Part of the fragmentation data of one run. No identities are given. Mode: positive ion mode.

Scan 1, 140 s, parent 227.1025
No.,mz,Height [%]
1,84.0796,6.1
2,90.9740,100.0
3,97.0718,7.7
4,135.0907,6.8
5,152.1183,10.5
6,158.9641,8.1
7,167.0816,88.3
8,178.0975,7.4
9,184.1445,33.2
10,195.1240,8.1
11,209.0921,52.1
12,227.1026,77.0

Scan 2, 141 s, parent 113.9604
No.,mz,Height [%]
1,55.0182,5.5
2,69.0701,19.6
3,72.9373,100.0
4,79.0543,24.4
5,82.0282,29.8
6,90.9451,21.7
7,96.0773,16.1
8,97.0606,6.2
9,113.9604,9.9

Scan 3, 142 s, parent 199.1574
No.,mz,Height [%]
1,70.0653,6.3
2,72.0445,8.4
3,72.0809,8.3
4,73.0843,5.9
5,85.0748,6.3
6,99.0873,85.0
7,100.0713,100.0
8,100.0906,81.9
9,101.0739,84.7
10,125.0692,5.1
11,128.0881,4.5

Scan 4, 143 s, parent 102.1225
No.,mz,Height [%]
1,56.0499,1.7
2,57.0703,1.1
3,58.0655,18.6
4,60.0447,2.6
5,72.0809,3.8
6,74.0602,4.1
7,74.0966,21.1
8,78.9971,2.1
9,84.0432,1.2
10,84.0877,1.4
11,85.0272,3.1
12,87.0660,7.1
13,97.0034,4.3
14,102.1225,100.0

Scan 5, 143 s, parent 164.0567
No.,mz,Height [%]
1,55.9348,3.2
2,110.0309,5.1
3,116.9483,6.5
4,117.9561,3.3
5,118.9648,9.4
6,119.9726,4.0
7,134.9613,3.6
8,135.0292,14.6
9,153.0408,59.3
10,164.0567,100.0

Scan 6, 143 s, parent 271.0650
No.,mz,Height [%]
1,70.0653,6.4
2,84.0795,5.0
3,100.0713,6.9
4,135.0019,8.2
5,136.0619,7.8
6,137.0654,7.8
7,139.0504,10.6
8,179.0064,94.5
9,183.0378,16.8
10,196.0330,33.6
11,211.0326,54.2
12,222.0122,52.9
13,228.0591,6.8
14,254.0384,100.0

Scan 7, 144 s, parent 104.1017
No.,mz,Height [%]
1,58.0655,15.4
2,60.0811,26.1
3,60.9868,1.2
4,97.0035,1.7
5,104.1017,100.0

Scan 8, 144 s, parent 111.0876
No.,mz,Height [%]
1,53.0390,1.3
2,55.0182,2.1
3,55.0546,6.9
4,64.9599,1.1
5,69.0337,1.7
6,69.0701,5.3
7,70.0653,27.2
8,83.0486,3.6
9,91.0515,2.3
10,93.0665,4.8
11,111.0876,100.0

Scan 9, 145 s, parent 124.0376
No.,mz,Height [%]
1,59.9434,1.4
2,68.0497,1.3
3,78.0339,0.8
4,80.0495,9.9
5,81.0522,0.5
6,96.0409,11.1
7,96.0773,0.6
8,97.0354,0.9
9,107.0557,0.5
10,112.0352,4.9
11,124.0376,100.0

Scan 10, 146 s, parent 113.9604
No.,mz,Height [%]
1,68.0497,4.3
2,69.0701,17.3
3,72.9373,100.0
4,79.0543,22.1
5,82.0282,4.2
6,90.9451,19.8
7,96.0773,14.8
8,97.0606,5.6
9,113.9605,10.6

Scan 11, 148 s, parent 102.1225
No.,mz,Height [%]
1,56.0499,1.6
2,57.0703,1.8
3,58.0655,20.7
4,60.0447,3.1
5,72.0809,3.8
6,74.0602,3.7
7,74.0966,21.9
8,78.9971,1.7
9,84.0877,1.5
10,84.9585,1.2
11,85.0272,2.8
12,87.0660,7.7
13,97.0034,4.7
14,102.1225,100.0

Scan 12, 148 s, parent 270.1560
No.,mz,Height [%]
1,86.0952,8.2
2,98.0557,13.7
3,100.0713,13.0
4,125.0692,7.9
5,136.0618,6.5
6,165.0659,8.1
7,165.1022,5.6
8,183.1127,5.4
9,193.0972,100.0
10,211.1077,37.3
11,235.1189,15.3
12,252.1455,57.7
13,252.1705,35.2
14,270.1560,71.6

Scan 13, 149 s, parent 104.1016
No.,mz,Height [%]
1,58.0655,13.5
2,60.0811,26.0
3,97.0034,1.3
4,104.1016,100.0

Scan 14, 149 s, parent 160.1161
No.,mz,Height [%]
1,56.9426,30.9
2,72.9372,55.1
3,74.9529,5.5
4,88.9301,4.9
5,90.9450,18.6
6,100.0713,17.4
7,101.0739,36.2
8,113.9604,100.0
9,118.1021,4.3
10,118.9400,5.9
11,130.9655,6.4
12,131.9733,20.5
13,141.9586,12.7
14,148.9770,6.2

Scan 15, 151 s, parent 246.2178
No.,mz,Height [%]
1,71.0857,7.4
2,84.9585,8.7
3,88.1102,38.2
4,99.0874,26.4
5,100.0713,100.0
6,117.0989,21.0
7,154.0176,17.0
8,159.1129,98.7
9,171.9905,7.9
10,172.0281,27.5
11,190.0387,4.7
12,200.0231,24.6
13,218.0337,39.0

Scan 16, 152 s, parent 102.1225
No.,mz,Height [%]
1,56.0498,2.0
2,57.0702,1.7
3,58.0655,21.3
4,60.0447,3.2
5,72.0809,3.5
6,74.0601,3.9
7,74.0965,22.0
8,78.9970,2.1
9,84.0877,1.5
10,84.9585,1.5
11,85.0271,4.3
12,87.0660,8.6
13,97.0033,4.2
14,102.1225,100.0

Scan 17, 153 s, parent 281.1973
No.,mz,Height [%]
1,70.0653,100.0
2,72.0809,9.3
3,84.0432,24.7
4,84.0796,8.0
5,89.1054,17.7
6,112.0716,76.8
7,114.0880,23.4
8,127.0848,12.2
9,143.1180,11.5
10,153.1022,6.6
11,157.1336,27.7
12,170.1288,21.0
13,200.1757,45.6
14,281.1972,16.9

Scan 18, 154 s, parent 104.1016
No.,mz,Height [%]
1,58.0655,10.5
2,60.0811,25.9
3,97.0034,1.1
4,104.1016,100.0

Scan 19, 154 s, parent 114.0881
No.,mz,Height [%]
1,69.0701,10.6
2,72.9373,48.2
3,79.0543,13.3
4,90.9451,9.5
5,96.0773,8.1
6,97.0606,3.5
7,114.0881,100.0

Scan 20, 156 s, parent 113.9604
No.,mz,Height [%]
1,69.0701,22.2
2,72.9372,100.0
3,79.0543,26.1
4,90.9451,19.2
5,96.0773,17.6
6,97.0606,6.5
7,113.9604,9.9

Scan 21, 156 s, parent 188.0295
No.,mz,Height [%]
1,58.0655,15.7
2,72.0809,43.1
3,84.0795,4.7
4,100.0713,26.5
5,112.1079,12.7
6,114.0880,33.4
7,117.0988,3.7
8,128.0687,5.0
9,128.1052,4.9
10,128.1244,4.1
11,129.1084,12.4
12,131.1170,5.6
13,171.1491,47.7
14,188.0294,100.0

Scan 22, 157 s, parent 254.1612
No.,mz,Height [%]
1,70.0653,7.8
2,97.0718,2.5
3,98.0557,7.8
4,125.0691,8.1
5,166.1339,6.2
6,167.1179,26.0
7,194.1288,38.9
8,195.1128,59.9
9,220.1080,3.5
10,237.1346,5.7
11,254.1611,100.0

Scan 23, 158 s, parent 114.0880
No.,mz,Height [%]
1,68.0497,1.8
2,69.0701,9.1
3,72.0809,2.3
4,72.9373,43.0
5,79.0543,10.5
6,90.9451,7.4
7,96.0773,8.3
8,97.0606,2.7
9,114.0880,100.0

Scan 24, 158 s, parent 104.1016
No.,mz,Height [%]
1,58.0655,12.1
2,60.0811,26.2
3,97.0035,1.2
4,104.1016,100.0

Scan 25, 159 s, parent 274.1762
No.,mz,Height [%]
1,72.0445,3.8
2,72.0809,13.5
3,84.0432,3.1
4,114.0880,34.5
5,116.0308,21.6
6,131.1170,6.2
7,144.0656,65.2
8,155.1178,3.0
9,215.1390,3.4
10,274.1761,100.0

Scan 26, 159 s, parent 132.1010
No.,mz,Height [%]
1,55.0546,10.2
2,72.0809,100.0
3,86.0952,6.4
4,90.9007,20.2
5,98.9990,8.5
6,122.0166,14.0
7,132.1011,5.1

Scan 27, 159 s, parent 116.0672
No.,mz,Height [%]
1,56.0499,68.8
2,70.0653,33.2
3,71.0493,36.0
4,74.0966,4.1
5,74.9377,21.8
6,84.0432,100.0
7,85.0272,6.5
8,92.9448,7.9
9,98.0557,5.6
10,98.0921,7.5
11,99.0398,16.1
12,116.0673,23.3

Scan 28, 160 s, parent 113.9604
No.,mz,Height [%]
1,69.0701,19.4
2,72.0809,6.1
3,72.9373,100.0
4,79.0543,27.2
5,90.9450,20.7
6,96.0773,18.7
7,97.0606,8.1
8,113.9604,9.6

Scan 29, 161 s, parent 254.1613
No.,mz,Height [%]
1,70.0653,7.7
2,97.0718,3.0
3,98.0558,7.4
4,125.0692,7.5
5,166.1339,5.2
6,167.1179,26.1
7,194.1288,38.0
8,195.1128,57.9
9,220.1080,4.0
10,237.1345,6.0
11,254.1611,100.0

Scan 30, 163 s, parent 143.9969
No.,mz,Height [%]
1,55.0182,8.3
2,70.0653,11.4
3,80.0495,9.9
4,98.0558,100.0
5,116.9685,6.3

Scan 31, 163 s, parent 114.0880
No.,mz,Height [%]
1,69.0701,8.9
2,72.0809,1.7
3,72.9372,40.6
4,79.0543,11.5
5,82.0281,1.7
6,90.9450,8.8
7,96.0773,10.4
8,97.0605,2.9
9,114.0880,100.0

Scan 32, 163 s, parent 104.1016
No.,mz,Height [%]
1,58.0655,19.5
2,60.0811,27.2
3,97.0034,1.7
4,104.1016,100.0

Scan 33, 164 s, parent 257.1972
No.,mz,Height [%]
1,72.0445,7.6
2,85.0748,5.1
3,100.0713,90.8
4,108.0396,15.6
5,114.0881,22.7
6,125.0692,12.5
7,140.0683,31.9
8,141.1023,5.4
9,158.1289,14.5
10,198.1601,25.0
11,230.1864,4.6
12,240.0867,14.4
13,240.1706,42.5
14,257.1972,100.0

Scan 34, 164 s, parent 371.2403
No.,mz,Height [%]
1,118.0828,100.0
2,167.1179,5.3
3,194.1288,19.5
4,195.1128,25.0
5,254.1611,77.3

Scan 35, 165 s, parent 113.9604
No.,mz,Height [%]
1,68.0497,5.1
2,69.0701,21.9
3,72.9373,100.0
4,79.0543,33.8
5,90.9450,24.9
6,96.0773,21.0
7,97.0606,11.1
8,113.9604,10.6

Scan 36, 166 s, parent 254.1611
No.,mz,Height [%]
1,70.0653,8.7
2,97.0718,3.4
3,98.0558,8.6
4,125.0692,9.0
5,166.1340,5.8
6,167.1180,27.8
7,194.1289,37.5
8,195.1129,59.6
9,220.1081,3.6
10,237.1347,5.6
11,254.1612,100.0

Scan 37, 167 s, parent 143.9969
No.,mz,Height [%]
1,55.0182,7.3
2,58.9430,4.6
3,70.0653,11.1
4,80.0495,5.8
5,84.0795,4.4
6,84.9585,14.9
7,98.0557,100.0
8,114.9530,4.9
9,115.9607,4.3
10,116.9685,20.2

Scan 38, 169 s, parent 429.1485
No.,mz,Height [%]
1,136.0619,6.8
2,208.0580,32.3
3,226.0686,14.2
4,244.0793,100.0
5,429.1481,74.7

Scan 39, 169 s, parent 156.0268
No.,mz,Height [%]
1,72.0809,100.0
2,72.9373,28.7
3,74.0965,24.2
4,84.0796,21.6
5,85.0748,93.2
6,96.9334,22.1
7,102.9430,21.5
8,110.0673,22.1
9,113.9604,23.1
10,132.9575,53.0
11,138.0549,22.2
12,140.9512,25.9
13,150.9689,28.4
14,156.0267,53.7

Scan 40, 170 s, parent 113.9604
No.,mz,Height [%]
1,55.0546,4.8
2,69.0701,27.7
3,72.0809,4.9
4,72.9373,100.0
5,79.0543,37.8
6,90.9451,21.1
7,96.0773,24.8
8,97.0606,9.4
9,113.9604,11.7

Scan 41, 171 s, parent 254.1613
No.,mz,Height [%]
1,70.0653,12.9
2,98.0557,8.6
3,125.0691,8.2
4,166.1339,5.2
5,167.1179,22.8
6,194.1288,38.1
7,195.1129,56.3
8,220.1081,3.2
9,237.1346,6.3
10,254.1611,100.0

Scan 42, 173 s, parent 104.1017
No.,mz,Height [%]
1,58.0655,12.5
2,60.0811,27.2
3,97.0033,1.4
4,104.1016,100.0

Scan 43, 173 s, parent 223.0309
No.,mz,Height [%]
1,72.0809,5.7
2,73.0286,20.9
3,84.9585,5.3
4,89.0577,7.5
5,95.0821,5.9
6,102.9203,6.0
7,136.0619,100.0
8,136.9312,17.6
9,154.9417,20.8
10,164.9301,7.4
11,172.9524,21.3
12,212.0245,6.0
13,214.0253,5.4
14,223.0308,6.7

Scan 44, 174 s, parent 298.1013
No.,mz,Height [%]
1,84.9585,12.9
2,164.0319,5.8
3,223.0689,100.0
4,239.0638,52.3
5,249.0480,4.6
6,266.0747,57.6
7,280.0904,6.2
8,298.1010,77.3

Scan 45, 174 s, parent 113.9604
No.,mz,Height [%]
1,68.0497,5.4
2,69.0701,27.0
3,71.0857,4.0
4,72.0809,4.5
5,72.9372,100.0
6,79.0543,33.3
7,90.9451,21.7
8,96.0772,26.5
9,97.0605,6.1
10,113.9604,10.5

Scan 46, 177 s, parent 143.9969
No.,mz,Height [%]
1,56.9425,8.6
2,58.9429,20.9
3,69.0700,15.6
4,70.0653,26.5
5,84.0795,9.6
6,84.9584,42.0
7,85.0272,13.6
8,98.0557,100.0
9,98.0921,10.7
10,114.9529,21.4
11,115.9606,8.9
12,116.9685,98.0
13,117.9763,9.5
14,132.9660,8.6

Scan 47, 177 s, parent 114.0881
No.,mz,Height [%]
1,68.0497,1.5
2,69.0701,9.1
3,72.0809,1.5
4,72.9373,30.6
5,79.0543,12.2
6,86.0952,1.4
7,90.9451,5.5
8,96.0773,8.6
9,97.0606,2.8
10,114.0881,100.0

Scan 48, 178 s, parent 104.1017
No.,mz,Height [%]
1,58.0655,13.5
2,60.0811,27.0
3,78.9970,1.2
4,97.0034,1.7
5,104.1016,100.0

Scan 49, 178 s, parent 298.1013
No.,mz,Height [%]
1,70.0653,4.3
2,72.0809,7.3
3,84.9585,32.2
4,100.0713,4.6
5,140.0682,5.4
6,164.0318,6.3
7,184.1080,4.8
8,185.1114,5.9
9,207.0377,4.5
10,223.0690,99.8
11,239.0639,80.2
12,249.0482,4.8
13,266.0748,67.6
14,298.1010,100.0

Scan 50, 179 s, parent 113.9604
No.,mz,Height [%]
1,67.0545,5.0
2,69.0701,29.6
3,72.0809,5.8
4,72.9373,100.0
5,79.0543,37.9
6,90.9451,17.5
7,96.0773,27.0
8,97.0606,8.9
9,113.9604,11.1

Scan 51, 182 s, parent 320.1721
No.,mz,Height [%]
1,70.0653,5.7
2,85.0384,8.0
3,98.0557,24.2
4,107.0444,7.8
5,134.0591,4.7
6,136.0757,10.4
7,155.0815,7.2
8,188.1069,6.1
9,216.1019,13.5
10,233.1285,29.3
11,260.1394,3.9
12,261.1234,64.2
13,303.1452,12.5
14,320.1718,100.0

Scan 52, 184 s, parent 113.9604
No.,mz,Height [%]
1,68.0497,4.1
2,69.0701,28.7
3,72.9373,100.0
4,79.0543,36.7
5,90.9451,22.0
6,96.0773,28.5
7,97.0606,9.1
8,113.9604,10.0

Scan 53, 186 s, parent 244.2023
No.,mz,Height [%]
1,72.0445,4.1
2,100.0713,100.0
3,128.1052,9.3
4,155.0564,11.9
5,169.0720,6.9
6,170.0561,26.9
7,212.0778,9.0
8,244.2021,72.9

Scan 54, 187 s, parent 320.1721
No.,mz,Height [%]
1,60.0560,3.7
2,70.0653,5.0
3,85.0385,7.0
4,98.0558,23.3
5,107.0445,6.0
6,134.0591,5.3
7,136.0758,10.1
8,155.0816,6.9
9,188.1070,5.1
10,216.1021,10.9
11,233.1286,27.4
12,261.1235,64.6
13,303.1453,13.0
14,320.1719,100.0

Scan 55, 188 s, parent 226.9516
No.,mz,Height [%]
1,70.0653,17.5
2,89.1054,4.6
3,90.9740,100.0
4,112.0716,13.0
5,114.0881,8.7
6,149.0711,9.8
7,157.1337,9.6
8,158.9641,8.8
9,191.0816,7.9
10,200.1758,10.7
11,209.0921,7.4

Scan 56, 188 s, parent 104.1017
No.,mz,Height [%]
1,58.0655,17.7
2,60.0811,26.9
3,78.9971,1.6
4,97.0033,1.3
5,104.1016,100.0

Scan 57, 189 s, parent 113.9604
No.,mz,Height [%]
1,55.0547,5.2
2,68.0497,5.5
3,69.0701,34.7
4,72.0809,5.3
5,72.9373,100.0
6,79.0543,43.8
7,90.9451,20.0
8,96.0773,29.0
9,97.0606,8.4
10,113.9605,9.0

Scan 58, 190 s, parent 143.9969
No.,mz,Height [%]
1,58.9430,13.9
2,70.0654,16.4
3,84.0432,8.2
4,84.0796,6.6
5,84.9586,26.7
6,85.0273,8.0
7,85.0636,5.8
8,88.0738,8.7
9,98.0558,100.0
10,98.0922,9.8
11,114.9530,10.1
12,115.9609,6.8
13,116.9686,59.4
14,117.9764,7.8

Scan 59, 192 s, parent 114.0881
No.,mz,Height [%]
1,69.0701,9.4
2,72.0810,1.4
3,72.9373,30.2
4,79.0543,12.8
5,90.9451,4.9
6,96.0773,9.7
7,97.0606,2.4
8,114.0881,100.0

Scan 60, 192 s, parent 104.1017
No.,mz,Height [%]
1,58.0655,16.3
2,60.0811,27.2
3,78.9971,1.2
4,97.0034,2.2
5,104.1017,100.0

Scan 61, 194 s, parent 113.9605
No.,mz,Height [%]
1,55.0546,4.1
2,69.0701,30.6
3,72.0809,4.8
4,72.9373,100.0
5,79.0543,36.2
6,90.9451,19.0
7,96.0773,25.2
8,97.0606,9.8
9,113.9605,9.0

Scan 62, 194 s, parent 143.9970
No.,mz,Height [%]
1,55.0547,6.8
2,58.9430,16.7
3,69.0701,9.1
4,70.0654,10.4
5,74.0603,8.7
6,75.9455,9.0
7,84.0797,10.2
8,84.9585,53.1
9,85.0273,15.3
10,98.0558,78.3
11,98.9572,13.0
12,113.9605,7.4
13,114.9530,21.3
14,116.9685,100.0

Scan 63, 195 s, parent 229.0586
No.,mz,Height [%]
1,72.0809,4.7
2,84.0796,4.7
3,84.9585,7.3
4,90.9741,4.8
5,113.0556,5.2
6,117.0625,5.6
7,121.0734,6.4
8,170.0213,60.5
9,187.9168,6.3
10,200.9188,9.5
11,211.1073,4.2
12,212.1476,4.1
13,218.9293,3.9
14,229.0585,100.0

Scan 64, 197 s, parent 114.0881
No.,mz,Height [%]
1,68.0497,1.5
2,69.0701,8.6
3,72.0809,1.5
4,72.9373,26.7
5,79.0543,11.9
6,90.9450,5.5
7,91.0020,1.3
8,96.0773,6.7
9,97.0605,2.2
10,114.0881,100.0

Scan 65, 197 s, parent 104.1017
No.,mz,Height [%]
1,58.0655,12.8
2,60.0811,26.2
3,78.9971,1.3
4,97.0034,1.7
5,104.1016,100.0

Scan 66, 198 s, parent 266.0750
No.,mz,Height [%]
1,56.9652,4.7
2,84.9585,19.2
3,151.0478,5.6
4,181.9184,4.3
5,190.0587,100.0
6,192.0379,12.2
7,207.0377,4.5
8,234.0487,6.8
9,237.9084,27.6
10,255.9190,5.1
11,266.0748,12.2

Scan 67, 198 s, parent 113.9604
No.,mz,Height [%]
1,68.0497,4.4
2,69.0701,28.7
3,72.0809,4.9
4,72.9372,100.0
5,79.0542,41.5
6,90.9450,21.1
7,96.0772,28.0
8,97.0605,10.2
9,113.9604,9.8

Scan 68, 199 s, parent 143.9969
No.,mz,Height [%]
1,58.9429,4.0
2,84.9585,9.8
3,98.0557,10.1
4,99.0219,6.7
5,113.0252,100.0
6,114.0339,7.5
7,114.9530,4.7
8,116.9685,18.7
9,126.0354,77.1

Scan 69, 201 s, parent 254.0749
No.,mz,Height [%]
1,90.9740,9.1
2,124.0739,7.2
3,194.0424,20.2
4,195.1129,7.7
5,211.0689,50.1
6,237.0482,100.0
7,254.0747,29.1

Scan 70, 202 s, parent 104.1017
No.,mz,Height [%]
1,58.0655,13.5
2,60.0811,26.3
3,78.9971,1.4
4,97.0034,1.4
5,104.1016,100.0

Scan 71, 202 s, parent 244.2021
No.,mz,Height [%]
1,86.0588,5.9
2,100.0713,14.9
3,114.0880,100.0
4,244.2020,67.2

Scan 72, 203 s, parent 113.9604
No.,mz,Height [%]
1,55.0546,4.2
2,68.0497,6.3
3,69.0701,39.1
4,72.0809,4.5
5,72.9373,100.0
6,79.0543,45.5
7,90.9450,20.1
8,96.0773,30.1
9,97.0606,9.6
10,113.9604,12.5

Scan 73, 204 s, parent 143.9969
No.,mz,Height [%]
1,84.0432,4.7
2,84.9585,5.6
3,99.0220,6.8
4,113.0252,100.0
5,114.0340,8.1
6,116.9685,10.2
7,126.0354,78.4

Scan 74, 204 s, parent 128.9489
No.,mz,Height [%]
1,55.0546,57.3
2,55.9348,90.0
3,69.0337,14.4
4,69.0701,54.4
5,69.9342,27.7
6,73.0649,17.2
7,83.0850,48.5
8,86.0588,16.2
9,87.9426,37.6
10,88.9665,13.8
11,105.9505,39.6
12,112.1079,20.0
13,123.9639,16.0
14,128.9489,100.0

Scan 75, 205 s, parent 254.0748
No.,mz,Height [%]
1,90.9740,14.1
2,100.0713,9.3
3,124.0739,4.6
4,155.1178,7.2
5,194.0424,17.2
6,195.0377,4.1
7,195.1129,8.1
8,211.0689,49.3
9,237.0482,100.0
10,254.0748,26.5

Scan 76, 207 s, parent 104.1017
No.,mz,Height [%]
1,58.0655,15.2
2,60.0811,26.6
3,78.9971,1.1
4,97.0034,1.8
5,104.1017,100.0

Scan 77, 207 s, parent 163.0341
No.,mz,Height [%]
1,55.0546,19.8
2,57.0702,47.6
3,62.9820,100.0
4,69.0337,6.3
5,80.9445,10.1
6,84.9585,27.0
7,89.0577,36.0
8,98.9822,7.3
9,101.0910,6.5
10,107.0655,7.4
11,116.9627,9.3
12,135.0796,5.9
13,139.9822,20.0
14,163.0341,62.7

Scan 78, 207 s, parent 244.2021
No.,mz,Height [%]
1,84.9585,4.7
2,86.0588,6.6
3,100.0713,12.9
4,107.9621,4.5
5,114.0880,100.0
6,244.2020,68.4

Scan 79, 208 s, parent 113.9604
No.,mz,Height [%]
1,55.0546,4.2
2,67.0545,4.8
3,68.0497,76.0
4,69.0701,28.3
5,72.0809,4.5
6,72.9373,100.0
7,79.0543,42.1
8,84.0432,4.8
9,90.9451,19.6
10,96.0773,25.6
11,97.0606,11.2
12,113.9604,14.1

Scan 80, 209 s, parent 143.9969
No.,mz,Height [%]
1,58.9430,13.4
2,69.0701,7.8
3,74.0601,8.8
4,84.0432,14.3
5,84.9585,31.6
6,88.0738,7.0
7,98.0558,17.9
8,98.0921,15.5
9,113.0252,100.0
10,114.0339,8.3
11,114.9529,6.9
12,115.9606,10.5
13,116.9685,60.3
14,126.0354,81.2

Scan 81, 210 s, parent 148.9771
No.,mz,Height [%]
1,54.9617,20.0
2,62.9820,20.2
3,63.0561,17.2
4,65.0388,43.1
5,86.0649,17.1
6,93.0300,23.9
7,93.0665,37.1
8,105.0652,23.6
9,107.9012,38.6
10,121.0257,100.0
11,121.0371,25.5
12,135.0240,18.6
13,141.1697,21.5

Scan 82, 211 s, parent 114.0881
No.,mz,Height [%]
1,68.0497,33.1
2,69.0701,9.8
3,72.9373,23.2
4,79.0543,11.8
5,84.0432,2.3
6,90.9450,5.4
7,96.0773,8.1
8,97.0606,1.7
9,114.0881,100.0

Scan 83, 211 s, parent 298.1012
No.,mz,Height [%]
1,70.0653,2.4
2,84.0796,8.1
3,84.9585,12.5
4,100.0713,4.5
5,136.0618,3.6
6,207.0377,4.6
7,223.0689,28.2
8,239.0638,2.2
9,248.0643,6.1
10,266.0748,29.1
11,280.0905,3.4
12,281.1496,4.8
13,288.0577,2.2
14,298.1010,100.0

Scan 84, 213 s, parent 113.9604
No.,mz,Height [%]
1,68.0497,97.6
2,69.0701,33.6
3,72.9373,100.0
4,79.0542,44.8
5,84.0432,6.6
6,90.9450,19.0
7,96.0772,28.2
8,97.0605,14.0
9,113.9604,13.2

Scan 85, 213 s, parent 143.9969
No.,mz,Height [%]
1,57.9351,11.1
2,58.9429,21.7
3,74.0601,51.7
4,84.0431,17.6
5,84.9585,42.9
6,98.0558,35.5
7,98.0670,14.6
8,113.0252,61.6
9,114.9529,27.1
10,115.9607,13.6
11,116.9685,100.0
12,117.9762,16.6
13,126.0354,42.4
14,132.9659,10.9

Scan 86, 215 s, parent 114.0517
No.,mz,Height [%]
1,68.0497,60.2
2,69.0700,36.0
3,72.0809,6.2
4,72.9372,100.0
5,79.0542,45.1
6,86.0951,4.2
7,90.9450,18.8
8,96.0772,33.9
9,97.0605,9.6
10,114.0516,11.1

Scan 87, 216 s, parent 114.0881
No.,mz,Height [%]
1,67.0544,1.1
2,68.0497,11.9
3,69.0701,9.1
4,71.0856,1.2
5,72.9372,25.0
6,79.0543,13.2
7,90.9451,6.1
8,96.0772,9.2
9,97.0606,2.3
10,114.0880,100.0

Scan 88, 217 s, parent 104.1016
No.,mz,Height [%]
1,58.0655,12.2
2,60.0811,26.3
3,78.9970,1.1
4,97.0033,1.4
5,104.1016,100.0

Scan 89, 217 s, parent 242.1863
No.,mz,Height [%]
1,72.0445,2.3
2,72.0809,5.2
3,85.0748,7.4
4,99.0873,2.2
5,114.0880,11.8
6,129.1003,16.3
7,198.1601,51.3
8,242.1862,100.0

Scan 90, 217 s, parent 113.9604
No.,mz,Height [%]
1,68.0497,23.4
2,69.0701,34.2
3,72.0809,4.3
4,72.9373,100.0
5,79.0543,50.4
6,86.0952,4.0
7,90.9450,19.2
8,96.0773,29.8
9,97.0606,11.7
10,113.9604,8.9

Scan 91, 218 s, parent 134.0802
No.,mz,Height [%]
1,56.0499,15.7
2,60.0447,5.9
3,74.0602,100.0
4,92.8969,6.4
5,102.0498,10.4
6,116.0673,4.7

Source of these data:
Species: Caenorhabditis elegans
Acquired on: Q Exactive HF
Study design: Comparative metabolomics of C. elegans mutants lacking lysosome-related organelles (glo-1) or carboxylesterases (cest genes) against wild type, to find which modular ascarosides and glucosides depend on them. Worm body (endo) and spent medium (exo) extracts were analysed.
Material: worm body (endo-metabolome)
Method: positive ion mode
Genotype: cest-33 mutant
Title: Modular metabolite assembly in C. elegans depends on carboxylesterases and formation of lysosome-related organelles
